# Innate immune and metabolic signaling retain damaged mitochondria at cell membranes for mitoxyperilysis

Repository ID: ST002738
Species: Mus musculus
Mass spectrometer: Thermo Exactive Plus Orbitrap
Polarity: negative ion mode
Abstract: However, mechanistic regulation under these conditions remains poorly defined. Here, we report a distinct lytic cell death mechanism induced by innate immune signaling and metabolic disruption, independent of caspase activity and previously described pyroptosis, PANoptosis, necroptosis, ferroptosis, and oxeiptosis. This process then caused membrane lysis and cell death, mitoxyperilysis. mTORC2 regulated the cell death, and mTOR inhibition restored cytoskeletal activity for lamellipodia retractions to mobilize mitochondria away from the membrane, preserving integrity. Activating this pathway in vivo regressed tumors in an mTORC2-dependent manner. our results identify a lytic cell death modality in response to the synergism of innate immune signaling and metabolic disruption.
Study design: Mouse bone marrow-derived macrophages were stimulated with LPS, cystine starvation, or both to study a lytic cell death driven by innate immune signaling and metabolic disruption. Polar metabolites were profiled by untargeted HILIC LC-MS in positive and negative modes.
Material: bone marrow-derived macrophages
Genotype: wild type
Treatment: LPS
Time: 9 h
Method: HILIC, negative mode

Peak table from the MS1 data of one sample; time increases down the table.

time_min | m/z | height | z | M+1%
20.38 | 867.4927 | 4.1e4 | 2 | 114
20.42 | 530.1722 | 9.8e5 | 1 | 18
20.42 | 61.9879 | 4.8e5 | - | -
20.42 | 836.9574 | 3.9e5 | 3 | 106
20.42 | 145.0619 | 3.7e5 | - | -
20.42 | 566.6947 | 2.6e5 | 2 | 40
20.42 | 237.0914 | 2.2e5 | - | -
20.42 | 203.1038 | 1.6e5 | - | -
20.42 | 791.7738 | 1.5e5 | - | -
20.42 | 791.5230 | 9.6e4 | 2 | 119
20.42 | 208.9346 | 6.3e4 | - | -
20.42 | 792.2758 | 6.2e4 | - | -
20.46 | 557.1787 | 5.3e5 | 2 | 41
20.46 | 607.7020 | 2.8e5 | 2 | 53
20.46 | 856.5023 | 2.2e5 | 2 | 90
20.46 | 706.2427 | 2.0e5 | 1 | 30
20.46 | 260.1249 | 1.1e5 | - | -
20.46 | 548.1719 | 9.3e4 | - | -
20.46 | 120.0125 | 7.0e4 | - | -
20.46 | 527.1663 | 5.4e4 | - | -
20.46 | 625.6916 | 5.1e4 | - | -
20.51 | 742.2201 | 6.6e5 | 1 | 29
20.51 | 531.6909 | 4.4e5 | 2 | 51
20.51 | 196.9943 | 2.7e5 | - | -
20.51 | 596.2311 | 2.7e5 | - | -
20.51 | 221.0601 | 2.2e5 | - | -
20.51 | 766.2661 | 1.8e5 | 1 | 24
20.51 | 503.1613 | 1.5e5 | - | -
20.51 | 587.1831 | 1.2e5 | 1 | 30
20.51 | 299.0060 | 1.1e5 | - | -
20.51 | 864.6194 | 9.2e4 | - | -
20.51 | 687.1992 | 8.4e4 | - | -
20.51 | 545.1714 | 8.2e4 | - | -
20.51 | 383.1196 | 6.0e4 | - | -
20.51 | 769.2412 | 4.3e4 | - | -
20.55 | 244.1415 | 9.1e5 | 1 | 8
20.55 | 239.0165 | 3.7e5 | - | -
20.55 | 287.1471 | 1.2e5 | - | -
20.55 | 638.5464 | 8.5e4 | 3 | 100
20.55 | 894.8112 | 8.1e4 | - | -
20.55 | 804.2218 | 5.2e4 | - | -
20.55 | 326.1445 | 4.7e4 | - | -
20.59 | 498.6807 | 2.7e5 | 2 | 41
20.59 | 534.0764 | 1.3e5 | 2 | 38
20.59 | 656.3276 | 9.6e4 | 3 | 91
20.59 | 854.9668 | 9.2e4 | 3 | 89
20.59 | 88.0403 | 5.1e4 | - | -
20.63 | 280.0355 | 1.3e5 | - | -
20.63 | 282.0651 | 7.0e4 | - | -
20.63 | 218.0353 | 6.0e4 | - | -
20.63 | 270.1568 | 5.2e4 | - | -
20.63 | 842.2893 | 5.0e4 | 3 | 100
20.63 | 775.7825 | 4.9e4 | 2 | 55
20.63 | 834.5383 | 4.5e4 | - | -
20.67 | 552.7140 | 4.0e5 | - | -
20.67 | 132.0303 | 3.2e5 | - | -
20.67 | 426.0221 | 2.8e5 | 1 | 10
20.67 | 864.9542 | 1.1e5 | - | -
20.67 | 173.0092 | 8.4e4 | - | -
20.67 | 706.9091 | 8.1e4 | - | -
20.67 | 815.6331 | 7.8e4 | 3 | 128
20.67 | 739.9230 | 7.5e4 | 3 | 93
20.67 | 700.2368 | 6.4e4 | 3 | 110
20.67 | 275.0171 | 5.1e4 | - | -
20.67 | 230.0222 | 5.1e4 | - | -
20.71 | 273.1567 | 7.1e5 | 1 | 11
20.71 | 232.1302 | 5.8e5 | - | -
20.71 | 111.0088 | 5.7e5 | 1 | 4
20.71 | 323.0286 | 4.5e5 | 1 | 8
20.71 | 115.0038 | 4.4e5 | - | -
20.71 | 184.9857 | 3.3e5 | - | -
20.71 | 125.8993 | 2.7e5 | - | -
20.71 | 229.0117 | 1.8e5 | - | -
20.71 | 250.0389 | 1.5e5 | - | -
20.71 | 398.1304 | 1.3e5 | - | -
20.71 | 422.1780 | 1.3e5 | - | -
20.71 | 436.1937 | 7.7e4 | - | -
20.71 | 560.2028 | 7.2e4 | - | -
20.71 | 176.9360 | 6.6e4 | - | -
20.71 | 171.0065 | 6.2e4 | - | -
20.71 | 574.0560 | 5.2e4 | - | -
20.71 | 261.0725 | 4.9e4 | - | -
20.71 | 166.9752 | 4.8e4 | - | -
20.71 | 382.3676 | 4.8e4 | - | -
20.71 | 233.0777 | 4.7e4 | - | -
20.71 | 883.6621 | 4.5e4 | - | -
20.71 | 347.0591 | 4.2e4 | - | -
20.75 | 680.7336 | 8.6e5 | 2 | 58
20.75 | 494.6726 | 6.6e5 | 2 | 35
20.75 | 621.2034 | 3.9e5 | 2 | 56
20.75 | 128.0354 | 2.8e5 | - | -
20.75 | 698.7217 | 2.2e5 | 2 | 55
20.75 | 202.1198 | 2.2e5 | - | -
20.75 | 600.1960 | 1.9e5 | 2 | 62
20.75 | 729.7215 | 1.7e5 | 2 | 52
20.75 | 271.9985 | 1.4e5 | - | -
20.75 | 710.7439 | 1.3e5 | 2 | 67
20.75 | 671.2095 | 1.3e5 | 2 | 56
20.75 | 579.1912 | 1.1e5 | - | -
20.75 | 323.0982 | 9.9e4 | - | -
20.75 | 641.1994 | 9.7e4 | 2 | 49
20.75 | 671.7269 | 8.0e4 | - | -
20.75 | 191.0826 | 7.5e4 | - | -
20.75 | 470.2544 | 7.0e4 | 2 | 87
20.75 | 835.2861 | 6.6e4 | - | -
20.75 | 288.1311 | 6.5e4 | - | -
20.75 | 211.0013 | 5.5e4 | - | -
20.75 | 194.9465 | 4.6e4 | - | -
20.79 | 117.0194 | 8.5e5 | 1 | 4
20.79 | 147.0300 | 1.7e5 | - | -
20.79 | 168.9908 | 1.5e5 | - | -
20.79 | 96.9602 | 1.3e5 | - | -
20.79 | 266.0337 | 9.5e4 | - | -
20.79 | 567.7206 | 9.1e4 | - | -
20.79 | 473.6674 | 8.4e4 | - | -
20.79 | 174.0408 | 6.6e4 | - | -
20.79 | 88.9879 | 6.2e4 | - | -
20.79 | 213.0170 | 5.1e4 | - | -
20.79 | 807.9522 | 4.9e4 | - | -
20.79 | 86.0327 | 4.4e4 | - | -
20.79 | 772.2800 | 4.3e4 | - | -
20.83 | 298.1383 | 1.6e5 | - | -
20.83 | 706.5747 | 1.3e5 | - | -
20.83 | 100.0404 | 9.1e4 | - | -
20.83 | 895.8382 | 8.1e4 | - | -
20.83 | 598.2831 | 7.5e4 | - | -
20.83 | 247.0569 | 5.1e4 | - | -
20.83 | 842.0433 | 4.2e4 | 2 | 92
20.88 | 782.2741 | 6.7e5 | 2 | 76
20.88 | 731.7488 | 6.5e5 | 2 | 62
20.88 | 810.9607 | 1.7e5 | 3 | 100
20.88 | 854.6322 | 1.0e5 | 3 | 147
20.88 | 896.3059 | 9.8e4 | 3 | 141
20.88 | 800.2620 | 8.8e4 | 2 | 74
20.88 | 195.0510 | 6.8e4 | - | -
20.88 | 831.2615 | 6.0e4 | 2 | 74
20.88 | 742.7394 | 4.5e4 | - | -
20.88 | 686.2336 | 4.3e4 | 3 | 99
20.88 | 852.5462 | 4.2e4 | - | -
20.88 | 852.8007 | 4.2e4 | - | -
20.92 | 808.2755 | 2.4e5 | 1 | 36
20.92 | 722.7440 | 1.0e5 | 2 | 70
20.92 | 701.7383 | 8.6e4 | 2 | 58
20.92 | 484.1668 | 8.0e4 | 2 | 38
20.92 | 823.6244 | 6.4e4 | - | -
20.92 | 824.2933 | 5.3e4 | - | -
20.92 | 160.0616 | 5.1e4 | - | -
20.92 | 433.6431 | 5.0e4 | - | -
20.92 | 878.6547 | 4.9e4 | 3 | 194
20.92 | 373.6221 | 4.2e4 | - | -
20.96 | 647.7221 | 7.0e5 | 2 | 63
20.96 | 567.7024 | 6.3e5 | 2 | 46
20.96 | 125.9002 | 5.6e5 | - | -
20.96 | 539.6879 | 1.1e5 | 2 | 56
20.96 | 867.8077 | 9.0e4 | - | -
20.96 | 242.1509 | 5.8e4 | - | -
20.96 | 769.2683 | 5.4e4 | - | -
21.00 | 136.8632 | 5.1e5 | - | -
21.00 | 259.1410 | 3.7e5 | 1 | 10
21.00 | 270.0028 | 3.5e5 | - | -
21.00 | 623.3483 | 1.7e5 | 2 | 76
21.00 | 255.2328 | 1.7e5 | - | -
21.00 | 883.8141 | 1.2e5 | 2 | 78
21.00 | 833.2891 | 1.2e5 | 2 | 72
21.00 | 293.1756 | 1.0e5 | 1 | 24
21.00 | 760.2595 | 1.0e5 | 3 | 102
21.00 | 640.7509 | 8.4e4 | - | -
21.00 | 71.0135 | 6.8e4 | - | -
21.04 | 560.6947 | 6.3e5 | 2 | 42
21.04 | 820.9518 | 1.2e5 | 3 | 123
21.04 | 136.8624 | 9.0e4 | - | -
21.08 | 888.8303 | 2.1e5 | 2 | 80
21.08 | 781.7819 | 1.9e5 | - | -
21.08 | 688.7310 | 1.7e5 | 2 | 64
21.08 | 869.7738 | 1.6e5 | 3 | 148
21.08 | 638.2060 | 1.3e5 | 2 | 49
21.08 | 861.6381 | 4.4e4 | 3 | 124
21.12 | 438.1729 | 2.4e5 | 1 | 16
21.12 | 816.2803 | 1.4e5 | 3 | 100
21.12 | 505.1721 | 7.0e4 | 2 | 38
21.17 | 560.7126 | 2.3e5 | 2 | 49
21.17 | 612.7195 | 8.7e4 | - | -
21.17 | 590.7233 | 4.8e4 | - | -
21.17 | 883.3233 | 4.8e4 | - | -
21.21 | 790.2712 | 7.5e4 | 2 | 62
21.21 | 556.1954 | 5.7e4 | - | -
21.25 | 711.2359 | 2.4e5 | 2 | 61
21.25 | 761.7617 | 1.6e5 | 2 | 69
21.25 | 483.6750 | 7.0e4 | - | -
21.25 | 762.0172 | 5.4e4 | - | -
21.25 | 743.2614 | 4.4e4 | - | -
21.29 | 671.2640 | 2.6e5 | - | -
21.29 | 657.2487 | 2.2e5 | - | -
21.29 | 806.9491 | 8.7e4 | 3 | 114
21.33 | 94.9806 | 3.8e5 | - | -
21.33 | 575.6998 | 2.1e5 | 2 | 44
21.33 | 840.6293 | 1.9e5 | 3 | 101
21.33 | 896.8092 | 1.5e5 | 2 | 79
21.33 | 790.2331 | 1.3e5 | - | -
21.33 | 882.8118 | 7.8e4 | 2 | 95
